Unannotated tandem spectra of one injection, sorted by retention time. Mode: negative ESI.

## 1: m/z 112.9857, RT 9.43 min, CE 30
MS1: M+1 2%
56.0005;79
56.4238;93
61.6273;96
73.1206;96
101.3912;85
103.4338;94
104.5608;100

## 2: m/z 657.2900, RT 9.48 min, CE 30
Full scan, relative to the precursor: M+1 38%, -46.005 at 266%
216.1158;9
319.1438;25
363.1321;100
364.1388;11
507.0824;9
599.7073;10
611.2818;81
612.2870;20

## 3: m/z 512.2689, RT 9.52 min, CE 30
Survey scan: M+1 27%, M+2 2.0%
56.9182;1
56.9213;5
124.0074;1
197.0768;1
512.2687;100

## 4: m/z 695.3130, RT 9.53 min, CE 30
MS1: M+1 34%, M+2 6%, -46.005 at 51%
61.9883;79
253.8399;28
316.7649;33
356.9576;33
363.1333;100
611.2849;87
650.9897;36

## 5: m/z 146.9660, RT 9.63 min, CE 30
51.0512;1
61.9883;100
87.9251;4
102.9487;12
123.9459;2

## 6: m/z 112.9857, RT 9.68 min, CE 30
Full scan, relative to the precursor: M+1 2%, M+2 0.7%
72.0771;90
74.8377;88
81.2372;100

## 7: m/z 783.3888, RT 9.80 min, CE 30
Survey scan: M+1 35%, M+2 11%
70.9282;62
222.8775;85
405.2856;69
492.7947;72
552.4987;72
653.0464;70
701.6711;75
721.8352;70
772.2870;100

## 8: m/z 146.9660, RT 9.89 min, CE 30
58.9588;4
61.9883;100
87.9251;4
102.9485;14
123.9465;2

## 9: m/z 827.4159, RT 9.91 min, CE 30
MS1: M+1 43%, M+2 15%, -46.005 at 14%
87.0074;72
98.0871;78
135.9219;72
382.8470;90
438.7179;85
478.4595;100
493.7784;88

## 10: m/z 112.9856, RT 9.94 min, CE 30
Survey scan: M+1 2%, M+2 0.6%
55.9646;100
69.2995;85
74.6125;75
99.4768;86
105.1872;75

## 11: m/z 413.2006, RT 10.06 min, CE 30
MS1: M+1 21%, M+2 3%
85.1209;1
96.9599;25
192.7717;1
262.1111;1
413.2002;100

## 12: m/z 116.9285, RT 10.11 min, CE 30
50.7642;18
65.3360;15
67.9727;100
69.5178;14
77.7806;14
83.9081;12
97.4351;14
97.4408;44

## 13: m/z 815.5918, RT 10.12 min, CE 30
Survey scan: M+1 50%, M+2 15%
343.2650;1
407.2797;100
408.2834;15

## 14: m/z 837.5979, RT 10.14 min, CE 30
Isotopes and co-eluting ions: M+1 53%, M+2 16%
67.9419;43
69.9277;5
407.2794;100
408.2852;10
418.2499;6
429.1946;9
442.6573;5
447.2789;6
772.8747;7
837.5951;77

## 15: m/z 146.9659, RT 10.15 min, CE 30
58.9590;1
61.9883;100
87.9252;5
102.9485;13
123.9465;3
146.9655;2

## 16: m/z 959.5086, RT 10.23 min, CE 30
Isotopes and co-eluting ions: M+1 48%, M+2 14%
127.8362;71
196.9627;100
338.0218;84
649.5916;87
768.2000;93

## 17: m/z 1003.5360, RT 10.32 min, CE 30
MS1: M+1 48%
92.6310;37
97.4358;78
97.4420;100
99.1525;46
334.8077;43
772.6497;56

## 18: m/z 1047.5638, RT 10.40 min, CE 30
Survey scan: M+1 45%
91.4013;54
97.4393;58
208.4701;56
433.4175;69
476.7337;65
772.6838;100

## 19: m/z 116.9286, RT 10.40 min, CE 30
63.5215;29
67.9517;92
67.9552;100
97.4359;55
97.4413;73

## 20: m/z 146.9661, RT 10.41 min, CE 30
61.9883;100
62.0893;2
87.9254;7
90.9337;3
94.1158;2
102.9488;14

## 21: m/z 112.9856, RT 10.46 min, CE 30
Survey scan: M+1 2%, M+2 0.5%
50.1535;90
50.7445;92
60.9057;100
98.0925;98

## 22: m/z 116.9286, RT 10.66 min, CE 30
73.1738;93
75.0774;91
103.0894;100

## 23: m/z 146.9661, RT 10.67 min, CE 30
61.9883;100
87.9252;3
90.9334;2
102.9487;8
117.1594;1
123.9463;3
146.9657;1

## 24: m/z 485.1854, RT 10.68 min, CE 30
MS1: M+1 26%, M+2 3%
53.9091;4
53.9118;6
79.9574;2
96.9598;10
139.9773;2
152.9863;7
331.1620;2
331.1916;81
332.1945;7
485.1794;100

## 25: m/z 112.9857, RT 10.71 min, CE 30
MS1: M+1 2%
52.1591;94
72.8506;83
81.6640;94
90.6292;100
109.6916;98
110.4666;87

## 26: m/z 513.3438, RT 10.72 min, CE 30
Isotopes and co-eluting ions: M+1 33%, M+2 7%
124.0075;41
124.0205;9
223.0912;10
233.1466;9
292.3220;9
320.2815;10
425.1204;10
425.8688;10
467.3379;58
513.3483;100

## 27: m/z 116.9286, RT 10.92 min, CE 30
67.8494;100
75.5902;10
78.2492;11
82.3884;11
93.2949;10
97.4398;48

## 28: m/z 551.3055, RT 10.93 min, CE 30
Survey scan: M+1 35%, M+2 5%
61.9884;1
96.9600;5
124.0202;1
128.0201;1
176.8110;1
204.9904;1
237.0263;1
298.1061;1
340.7486;1
551.3053;100

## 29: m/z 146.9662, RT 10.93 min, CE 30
57.0845;2
59.9547;2
61.9884;100
87.9253;7
90.9334;4
102.9488;17
123.9468;3

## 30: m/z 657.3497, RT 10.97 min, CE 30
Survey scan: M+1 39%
73.0295;19
73.0418;7
85.0294;12
113.0243;10
396.2812;6
428.0907;7
478.1523;6
657.3497;100

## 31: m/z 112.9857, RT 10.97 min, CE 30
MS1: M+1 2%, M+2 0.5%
63.1230;19
68.3567;100
73.4823;19
79.8769;18
95.0502;21
97.4405;47
104.3158;18
109.0048;18

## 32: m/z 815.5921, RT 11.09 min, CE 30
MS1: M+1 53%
407.2802;100
408.2837;15
815.5925;2

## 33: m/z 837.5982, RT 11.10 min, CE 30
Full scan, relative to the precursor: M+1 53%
93.0654;5
325.2535;2
343.2642;2
363.2913;3
407.2799;100
408.2834;16
429.2626;5
447.2742;3
491.2646;2
837.5980;94

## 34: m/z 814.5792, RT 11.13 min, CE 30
405.2646;2
406.2679;2
407.2800;100

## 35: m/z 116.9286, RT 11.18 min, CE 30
97.4384;100

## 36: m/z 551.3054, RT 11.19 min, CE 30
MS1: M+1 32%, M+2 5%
96.9599;3
137.8272;1
463.2169;1
479.2084;1
551.3049;100

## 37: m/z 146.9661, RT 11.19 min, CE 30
51.5092;1
61.9883;100
62.3907;1
83.4178;2
87.9252;3
97.4406;2
102.9487;9

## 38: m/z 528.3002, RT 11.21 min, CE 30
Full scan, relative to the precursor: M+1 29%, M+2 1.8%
61.9883;2
74.0247;2
112.0081;1
159.1232;1
186.8882;1
448.3081;3
528.3023;100

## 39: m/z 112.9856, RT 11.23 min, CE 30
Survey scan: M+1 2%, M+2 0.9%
57.9938;28
67.9938;100
67.9980;93
78.0277;23

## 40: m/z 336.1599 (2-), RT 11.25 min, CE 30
68.3941;5
75.0088;13
85.0293;7
96.9600;29
112.0164;6
113.0244;4
336.1595;100
479.2849;5
497.2944;9
498.2982;3

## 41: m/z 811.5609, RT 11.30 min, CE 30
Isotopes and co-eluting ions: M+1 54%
289.2187;2
343.2662;2
401.9929;1
405.2200;2
405.2643;100
405.3205;2
406.2673;14
772.6176;1

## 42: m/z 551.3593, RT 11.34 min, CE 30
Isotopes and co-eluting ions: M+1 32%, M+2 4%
96.9599;8
389.2882;6
421.3156;6
505.3535;100
506.3593;15
551.3626;84

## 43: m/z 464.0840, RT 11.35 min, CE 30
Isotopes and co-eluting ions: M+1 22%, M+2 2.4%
61.9884;100
67.9786;24
96.9602;8
121.0300;4
253.1357;12
348.1724;11
376.2036;6
401.0888;5
420.1935;10
443.0490;3

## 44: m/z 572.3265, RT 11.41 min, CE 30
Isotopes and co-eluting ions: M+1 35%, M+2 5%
67.9192;10
79.9572;3
106.9808;2
124.0073;6
152.0015;6
208.1281;1
553.6840;1
560.7738;2
572.3273;100

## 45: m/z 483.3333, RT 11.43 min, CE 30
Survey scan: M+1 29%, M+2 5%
67.9987;5
152.9959;6
255.2330;27
364.7499;5
398.1688;14
402.9950;5
424.0844;6
483.3360;100

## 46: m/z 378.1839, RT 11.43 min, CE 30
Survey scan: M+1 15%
63.9625;11
65.9583;37
67.8825;13
79.9574;12
81.9531;46
81.9611;9
193.0694;19
194.0731;15
296.2310;14
378.1866;100

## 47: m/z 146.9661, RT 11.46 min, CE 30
58.9590;3
61.9884;100
67.9162;17
87.9254;5
90.9335;2
99.0515;2
102.9487;21
123.9463;2

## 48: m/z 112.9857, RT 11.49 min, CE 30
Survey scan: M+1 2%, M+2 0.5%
65.7419;10
67.8345;100
80.4172;10
97.4378;40

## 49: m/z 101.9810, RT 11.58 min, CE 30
50.0842;70
50.9143;76
50.9993;77
69.8479;71
70.6289;100
80.5748;85

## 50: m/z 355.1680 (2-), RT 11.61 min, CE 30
59.0138;10
68.3724;13
85.0295;22
113.0244;53
175.0249;10
267.1514;75
267.6532;23
355.1680;48
535.3102;100
536.3130;25

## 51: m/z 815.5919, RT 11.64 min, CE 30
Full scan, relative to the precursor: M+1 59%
407.2802;100
408.2835;15
815.5922;4

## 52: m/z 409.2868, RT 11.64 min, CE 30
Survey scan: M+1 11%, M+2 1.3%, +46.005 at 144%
67.9489;1
152.9960;1
291.2242;1
343.2622;1
345.2713;2
365.2969;1
391.2756;1
409.2864;100

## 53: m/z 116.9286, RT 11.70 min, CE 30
52.5088;95
59.8908;89
73.4001;100

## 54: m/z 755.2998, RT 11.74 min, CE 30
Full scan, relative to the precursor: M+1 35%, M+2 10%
61.9883;12
67.9411;100
121.0294;41
736.1979;13

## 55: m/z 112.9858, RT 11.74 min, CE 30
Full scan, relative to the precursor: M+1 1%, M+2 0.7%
83.0135;100

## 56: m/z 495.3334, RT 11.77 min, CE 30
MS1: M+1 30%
61.9883;7
67.0069;7
89.0244;53
133.8295;7
196.9850;6
449.3312;8
495.3360;100

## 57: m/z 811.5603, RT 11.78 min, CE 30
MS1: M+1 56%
343.2646;1
379.2855;1
405.2646;100
406.2679;15
811.5613;1

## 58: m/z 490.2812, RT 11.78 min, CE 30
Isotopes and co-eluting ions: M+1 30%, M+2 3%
61.9884;57
67.9974;6
84.0091;100
405.2641;5

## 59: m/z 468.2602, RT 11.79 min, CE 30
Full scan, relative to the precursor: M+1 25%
61.9884;100
78.9592;1
79.9573;3
96.9600;1

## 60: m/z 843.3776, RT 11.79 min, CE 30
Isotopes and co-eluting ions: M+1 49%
63.9700;63
173.1899;53
174.9706;52
214.0788;82
296.7338;57
405.2629;100
439.1390;58
450.2859;64
505.5986;56
809.5390;82

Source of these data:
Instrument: Thermo Scientific Q Exactive Plus
MassIVE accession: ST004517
